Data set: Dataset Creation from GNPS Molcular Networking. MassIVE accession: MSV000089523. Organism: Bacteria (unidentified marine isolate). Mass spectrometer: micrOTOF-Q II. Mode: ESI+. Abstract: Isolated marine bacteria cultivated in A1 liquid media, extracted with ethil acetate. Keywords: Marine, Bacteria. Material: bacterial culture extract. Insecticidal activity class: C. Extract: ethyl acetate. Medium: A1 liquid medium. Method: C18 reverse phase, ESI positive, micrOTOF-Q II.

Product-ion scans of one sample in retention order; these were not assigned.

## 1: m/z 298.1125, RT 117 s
298.1143|100.0
280.1040|66.9
136.0598|39.1
137.0496|12.0
281.1547|10.5
119.0276|9.6
264.1549|8.5
120.0420|8.3
108.0410|8.1
248.1140|7.5
296.1933|7.0
296.0989|6.8
266.0797|6.4
91.0405|5.3
186.2265|4.3
279.7633|4.3
280.7594|4.3
296.2949|3.2

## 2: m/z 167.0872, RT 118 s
96.0413|100.0
122.0951|24.0
102.0537|17.6
93.0559|15.0
112.8671|6.4
90.8897|5.2

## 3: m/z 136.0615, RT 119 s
94.0354|100.0
119.0319|90.2
136.0638|78.3
109.0513|20.5
92.0213|15.6
95.0410|14.5
120.0564|13.6
93.9755|6.6
131.8921|4.0
80.8883|3.5

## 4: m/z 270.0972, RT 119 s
136.0604|100.0
270.0972|85.0
119.0340|35.8
108.0440|23.0
137.0453|10.3
109.0500|7.5
94.0368|6.8
126.0558|3.8
268.1108|2.6

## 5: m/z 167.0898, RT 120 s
96.0402|100.0
97.0387|23.3
105.0385|16.2
123.0667|15.9
89.0322|14.5
124.0994|14.2
109.0466|13.9
92.0479|13.2
107.0790|13.2
125.0687|12.2
93.0536|11.8
126.0817|11.8
119.0580|10.5
111.1482|8.1
108.0562|6.8
94.0444|6.4
120.0541|5.7
106.0684|4.7
106.0338|4.4
95.0585|4.1

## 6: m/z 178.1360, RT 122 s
178.1371|100.0
108.0770|71.3
109.0803|32.6
107.0567|30.9
106.0665|27.7
121.0749|26.4
94.0595|23.4
135.0856|22.3
123.0870|19.3
91.0520|17.6
120.0757|17.2
97.0719|14.4
104.0511|14.1
133.0819|13.2
161.1120|12.7
116.0469|12.6
110.0804|12.2
132.0698|11.9
118.0613|11.3
122.0544|10.7
92.0435|10.4
131.0631|9.2
93.0554|9.1
95.0559|9.0
119.0564|9.0
96.0700|8.6
105.0488|7.7
117.0484|7.0
111.0824|6.1
66.0817|6.0
137.0975|5.5
134.0997|5.4
149.1068|5.1
122.1073|5.0
160.1124|5.0
114.0510|4.7

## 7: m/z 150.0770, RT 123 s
94.0343|100.0
108.0358|53.8
110.0315|25.2
137.0762|20.9
109.0505|20.0
96.8754|15.7
123.0773|15.2
148.0187|13.8
119.0558|11.9
109.9048|9.0

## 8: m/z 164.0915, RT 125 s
120.0362|100.0
164.0879|67.1
121.0549|57.0
93.0538|53.0
122.0681|52.3
94.0594|50.3
107.0354|47.0
104.0475|38.3
110.0576|38.3
105.0735|36.2
96.0395|34.9
106.0649|34.9
108.0514|34.2
132.0586|30.2
149.0626|28.9
92.0163|25.5
103.0547|25.5
119.0648|24.8
123.0804|14.8
82.0470|12.8
118.9926|8.7

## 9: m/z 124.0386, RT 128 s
108.0391|100.0
56.7725|12.6
110.9709|8.4

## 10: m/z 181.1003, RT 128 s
122.0553|100.0
93.0561|77.3
107.0537|56.6
125.0641|48.1
94.0637|41.5
95.0598|40.6
106.0578|40.6
96.0487|39.6
112.0894|32.1
108.0667|30.2
109.0229|29.2
105.0334|26.4
95.9948|17.9
117.9418|8.5

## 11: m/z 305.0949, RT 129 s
110.0341|100.0
277.1045|36.2
303.1180|26.1
153.0409|24.9
130.0615|21.8
108.0445|20.7
95.0341|14.4
158.0548|13.3
123.0762|13.2
136.0714|10.8
136.0071|10.6
154.0258|10.4
287.1269|10.1
121.0219|9.9
155.0789|9.2
137.9977|9.0
134.0668|8.8
288.1383|8.8
125.0830|8.5
128.0508|8.5
92.0598|7.7
122.0724|7.6
156.0954|7.6
131.0620|7.4
93.0510|7.0
261.0930|7.0
111.0285|6.8
256.0965|6.8
279.0992|6.8
120.0219|6.7
142.0967|6.7
110.9838|6.5
119.0311|6.5
137.0998|6.3
124.0632|6.1
150.1065|5.9

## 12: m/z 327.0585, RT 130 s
136.0633|100.0
130.0620|43.7
261.0328|29.1
325.1405|24.9
105.0577|19.9
97.0328|18.8
125.0647|18.0
96.0429|17.2
139.0406|16.5
124.0307|15.3
308.1428|15.3
137.0440|14.9
170.0701|14.9
283.1683|14.9
298.1558|14.9
307.1320|14.9
267.1657|14.6
110.0289|13.8
112.0475|13.8
281.1062|13.8
310.0596|13.8
266.1192|11.9
108.0418|11.1
121.0821|10.7
98.9573|10.0
103.0481|10.0
119.0324|9.2
276.1168|8.8
311.7130|8.4
154.0653|8.0
108.9345|7.7
283.7399|7.7
311.1513|7.7
311.0395|7.3
324.2295|6.1
126.1486|5.7

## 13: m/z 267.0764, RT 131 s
136.0598|100.0
119.0325|28.1
137.0613|12.2
109.0571|7.2
108.0414|5.7
130.0605|4.8
94.0421|4.8
110.0460|4.5
113.0270|3.9
103.0456|3.9
92.0219|3.4
115.0462|3.4
101.0634|3.1
98.0547|3.1
112.0151|3.1
138.0425|3.0
235.1240|2.7
95.0341|2.7
151.0603|2.7
157.0678|2.7
99.0398|2.5
151.1154|2.5
127.0584|2.5
135.0306|2.4
245.7702|2.4

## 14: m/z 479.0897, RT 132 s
344.1151|100.0
267.0740|68.7
342.1016|62.0
270.0899|58.2
136.0614|53.0
361.0509|51.5
268.0620|43.3
293.0415|41.8
288.0874|37.3
476.2061|37.3
363.0386|35.8
320.1234|33.6
345.1405|33.6
448.1365|33.6
175.0057|32.8
343.1709|32.8
265.9519|32.1
326.9661|31.3
289.1249|29.9
330.9377|29.9
351.0016|29.9
449.8965|29.9
159.0741|29.1
264.1208|29.1
280.1124|28.4
283.0889|28.4
330.1061|28.4
382.0875|28.4
383.0298|28.4
150.0748|27.6
261.0360|27.6
302.9796|27.6
130.0414|26.9
311.9603|26.9
317.0460|26.9
326.0535|26.9

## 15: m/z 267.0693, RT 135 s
136.0605|100.0
119.0373|34.4
137.0466|15.5
94.0313|7.2
120.0357|6.2
110.0419|5.7
166.0702|4.7
111.0679|4.3
123.0539|4.1
153.0406|4.0
265.1419|3.9
92.0216|3.8
113.0638|3.3
107.0956|3.2
125.0886|3.1
121.0923|2.9
112.0371|2.4

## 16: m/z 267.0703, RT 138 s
136.0590|100.0
115.0463|32.0
119.0397|30.8
110.0287|16.5
122.0519|16.2
92.0215|14.3
120.0449|14.0
100.0740|13.7
112.9547|12.2
107.0785|11.9
158.0591|11.3
137.0493|7.0
138.8279|6.1
94.0396|5.8
69.0887|3.4

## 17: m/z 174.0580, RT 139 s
103.0512|100.0
102.0455|66.0
112.0178|46.1
104.0811|34.0
96.0409|32.6
99.0581|29.8
146.0574|26.2
128.0455|25.5
114.0673|18.4
113.0456|16.3
95.9792|14.9
130.0083|12.8
131.9513|12.1
128.1109|7.1
97.9647|3.5

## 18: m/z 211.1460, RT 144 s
98.0549|100.0
115.0496|61.7
169.0714|35.0
116.0475|24.1
134.0742|21.1
107.0572|20.7
110.0963|19.2
110.0391|18.8
146.0920|18.8
90.9423|18.4
128.0875|18.0
114.0908|16.2
140.0616|16.2
130.0744|10.9
126.9534|9.8
113.9170|9.4
144.0180|7.5
106.0341|6.8
172.1287|6.8
144.1280|4.5
116.8757|3.0

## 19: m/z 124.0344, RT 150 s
94.6575|100.0
108.0448|42.1
103.9689|17.6
74.4770|8.8

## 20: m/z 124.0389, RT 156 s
124.0365|100.0
47.2474|6.0

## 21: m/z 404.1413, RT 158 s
136.0616|100.0
268.1027|91.4
269.1042|13.7
137.0600|8.0
119.0384|2.7
325.0407|2.0

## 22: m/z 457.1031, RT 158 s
267.0368|100.0
324.0294|66.5
153.0450|51.2
136.0639|50.7
268.1104|45.1
325.0424|40.5
341.0602|38.1
280.0086|32.1
306.0766|29.3
321.1349|29.3
305.0279|25.6
325.9774|23.7
113.0273|20.9
262.0864|20.9
320.1031|20.9
328.0603|20.5
110.9247|20.0
137.0389|19.1
149.0085|19.1
182.9678|18.6
285.0417|18.6
304.0681|18.6
282.0165|17.2
110.0496|16.3
301.0602|15.8
322.1071|15.8
307.0305|14.9
100.9445|14.0
261.9595|14.0
303.0145|13.5
326.9804|13.5
394.1482|13.5
288.0870|12.6
390.9937|12.6
326.7947|11.6
347.0078|11.6

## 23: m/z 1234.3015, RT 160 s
626.1672|100.0
305.0704|47.6
627.1649|26.9
457.1053|24.3
306.0750|8.0
153.0433|7.2
628.1682|5.3
474.1336|4.6
631.1210|4.4
458.1108|4.3

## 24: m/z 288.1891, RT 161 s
288.1905|100.0
137.0464|49.2
119.0317|36.0
109.0618|23.1
150.0833|20.8
138.0556|19.2
110.0604|17.2
106.0531|17.0
96.0709|16.4
123.0726|15.6
272.1457|15.4
94.0280|12.5
91.0487|12.3
168.0582|10.3
113.1083|9.7
124.0435|9.5
95.0809|8.3
107.0583|7.7
126.0240|7.7
255.0685|6.9
97.9625|6.7
286.0983|6.7
131.0709|6.3
212.2490|6.3
270.1844|5.7
97.0358|4.9
118.8950|4.9
281.1364|4.3
137.1704|3.6

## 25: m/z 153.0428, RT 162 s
110.0361|100.0
136.0780|43.3
116.0347|23.4
108.0783|21.2
94.0594|19.5
151.0991|19.5
122.0540|17.7
135.9980|16.0
137.0123|16.0
93.0520|15.1
111.0391|14.7
106.0617|10.0
68.9943|8.2
135.0288|4.3

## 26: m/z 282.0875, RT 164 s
264.0686|100.0
280.1043|77.6
135.0352|49.9
110.0368|34.1
109.0368|31.5
107.0302|25.9
136.0615|25.9
265.0890|24.9
262.1051|24.0
152.0565|20.5
111.0457|15.5
133.0455|15.1
137.0556|13.6
108.0662|13.2
97.0259|12.6
96.0321|12.3
138.0499|12.0
111.0891|11.7
144.0804|11.4
109.1010|10.7
122.0509|10.4
112.0440|8.5
279.2935|7.9
128.0397|7.6
130.9675|7.3
266.0691|7.3
100.1300|6.3
152.8480|6.3
153.0536|6.0
263.0795|5.0
279.9896|4.7
251.7664|4.1
262.9973|3.8
263.2408|3.8

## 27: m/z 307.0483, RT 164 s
137.0393|100.0
110.0302|64.7
125.0681|38.6
107.0831|35.3
136.0601|34.7
157.0348|34.0
212.9096|30.7
120.0182|29.3
150.9595|28.0
304.9771|26.7
305.0426|25.3
288.0749|24.0
289.0320|24.0
148.1065|22.0
153.0344|19.3
171.0089|19.3
270.0780|19.3
114.0273|18.0
290.0876|18.0
117.9415|16.7
144.9499|14.0
263.1627|13.3
253.1828|9.3
278.7301|6.7
305.1695|4.7

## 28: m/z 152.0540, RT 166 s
110.0347|100.0
93.0506|37.5
106.0629|35.2
119.0743|20.5
111.0877|18.3
117.0839|17.3
66.9730|16.0
136.0762|8.7
107.0960|7.3

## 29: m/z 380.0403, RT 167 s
136.0556|100.0
163.0107|84.2
107.0692|68.4
115.9504|64.2
137.0439|64.2
174.0508|64.2
312.1157|64.2
178.1088|59.0
290.9749|53.7
250.0576|51.6
267.1008|51.6
311.1580|51.6
272.9779|49.5
134.9744|48.4
103.9649|46.3
122.0910|46.3
100.0715|45.3
96.0395|44.2
305.0501|44.2
328.0149|44.2
142.0467|43.2
291.0864|42.1
116.9609|41.0
98.0545|40.0
263.0102|40.0
90.9457|38.9
101.9790|38.9
109.0574|38.9
264.0779|37.9
298.9878|37.9
317.1759|37.9
163.9915|35.8
261.1184|35.8
266.0833|35.8
279.0452|35.8
296.9891|34.7

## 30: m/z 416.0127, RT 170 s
298.9882|100.0
378.1002|38.6
381.9067|33.3
324.0576|32.8
291.0092|29.1
315.0909|29.1
315.9973|28.1
379.1120|28.1
90.9402|26.5
127.0474|25.9
105.9586|25.4
414.1650|25.4
298.0470|24.9
122.0667|24.3
288.9967|24.3
336.0653|23.8
148.9923|22.2
279.9735|22.2
231.0154|21.7
287.9077|21.7
353.1198|21.7
132.0626|20.6
263.0333|20.6
271.9605|20.6
273.0225|20.6
348.0731|19.6
99.9551|19.0
261.0376|19.0
289.9677|19.0
295.0164|19.0
314.0101|18.5
123.0529|18.0
159.1215|17.5
268.0869|17.5
311.0578|17.5
269.0605|16.9

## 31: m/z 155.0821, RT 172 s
155.0829|100.0
99.0612|55.9
98.0579|52.7
108.0668|47.3
136.0889|41.9
91.0548|37.6
107.0580|21.5
128.8627|15.1
127.0936|10.8

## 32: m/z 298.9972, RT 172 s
130.0609|100.0
128.0556|73.6
281.0739|73.6
284.0917|73.6
137.0365|63.9
112.0597|61.1
264.0763|59.7
97.0328|58.3
240.0084|58.3
176.9931|56.9
252.9957|56.9
270.9868|55.6
293.0612|51.4
283.0787|50.0
119.0302|45.8
139.9782|41.7
282.1473|41.7
265.0959|37.5
109.0842|36.1
262.8505|26.4
131.9933|18.1
164.1431|16.7
297.0465|16.7

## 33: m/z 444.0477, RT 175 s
328.0345|100.0
296.0272|82.9
289.1085|72.0
301.0476|70.7
324.0908|69.5
409.0623|68.3
367.1296|64.7
307.1351|62.2
235.0210|59.8
327.0152|59.8
325.0611|57.3
98.0550|56.1
347.6728|53.7
260.0628|52.4
272.9950|52.4
290.9821|52.4
309.0422|50.0
353.0409|48.8
282.0438|47.6
320.1974|47.6
275.1013|46.3
344.0201|46.3
319.0889|45.1
340.0774|45.1
363.9202|45.1
442.2316|45.1
139.0041|43.9
287.0183|42.7
290.0148|42.7
317.0315|42.7
111.0912|41.5
323.0600|41.5
390.9410|41.5
412.0994|41.5
425.1190|41.5
297.0317|40.2

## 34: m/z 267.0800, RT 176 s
119.0364|100.0
136.0612|71.1
267.0782|39.8
110.0315|36.7
90.9480|34.3
97.0117|28.9
107.0416|28.9
123.0618|27.1
132.0743|24.1
138.0690|24.1
120.0631|23.5
248.0948|23.5
111.0653|22.9
103.0467|22.3
220.0686|21.1
133.9505|19.3
94.0462|16.3
130.0608|15.7
213.9915|15.7
108.9554|12.0
135.9356|9.6
141.9811|9.0
140.9159|7.2
92.0171|6.6

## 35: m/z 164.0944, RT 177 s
105.0678|100.0
119.0225|71.3
93.0276|59.1
122.0488|54.8
137.0430|43.5
148.0740|42.6
107.0329|40.0
94.0273|36.5
104.0456|35.6
120.0493|30.4
110.0721|29.6
108.0410|28.7
101.0353|25.2
121.0441|25.2
117.0519|24.4
47.9184|11.3
109.0343|9.6

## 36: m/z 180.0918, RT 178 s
110.0319|100.0
107.0468|64.3
94.0365|46.0
105.0305|44.4
135.0314|42.8
108.0402|35.7
122.0659|35.7
129.0467|35.7
125.0690|34.9
108.0873|32.5
180.0901|32.5
137.0346|31.7
136.1111|28.6
111.0764|27.8
93.0416|12.7
178.0957|8.7
106.9909|7.9

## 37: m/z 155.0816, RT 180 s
127.0803|100.0
99.0859|81.2
155.0803|63.4
111.0335|50.0
93.0511|48.2
98.0562|47.3
110.0343|19.6

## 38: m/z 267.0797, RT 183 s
267.0801|100.0
136.0580|37.9
96.0621|16.5
138.0754|16.1
146.1078|15.2
52.9683|14.4
137.0387|13.2
249.0368|13.2
139.9718|12.3
203.0940|11.9
211.0010|11.1
177.0533|10.7
118.8390|8.6
262.2775|7.0
154.0742|6.6
110.0795|5.8
115.0525|5.8

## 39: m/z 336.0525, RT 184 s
255.0061|100.0
295.0098|80.8
274.9928|78.1
280.9780|76.7
296.0214|76.7
266.1696|63.0
318.0510|63.0
291.0451|61.6
300.0131|61.6
312.9759|61.6
113.9618|60.3
158.0448|60.3
138.9766|58.9
162.9662|58.9
277.0783|50.7
290.0427|50.7
108.0365|45.2
334.1401|45.2
172.0158|43.8
313.9997|43.8
280.0472|41.1
319.0606|41.1
278.9851|39.7
296.0974|39.7
320.1359|38.4
264.0774|37.0
178.0389|35.6
228.0056|35.6
181.0051|32.9
285.9855|30.1
322.0854|15.1
118.0060|12.3
302.8803|12.3

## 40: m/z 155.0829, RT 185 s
127.0874|100.0
99.0850|82.2
125.0080|35.5
112.0927|34.8
110.0564|33.3
93.0456|31.9
115.0776|30.4
111.0877|28.1
128.0810|26.7
114.0331|24.4
82.0633|23.7
129.8417|11.9
90.9489|5.9
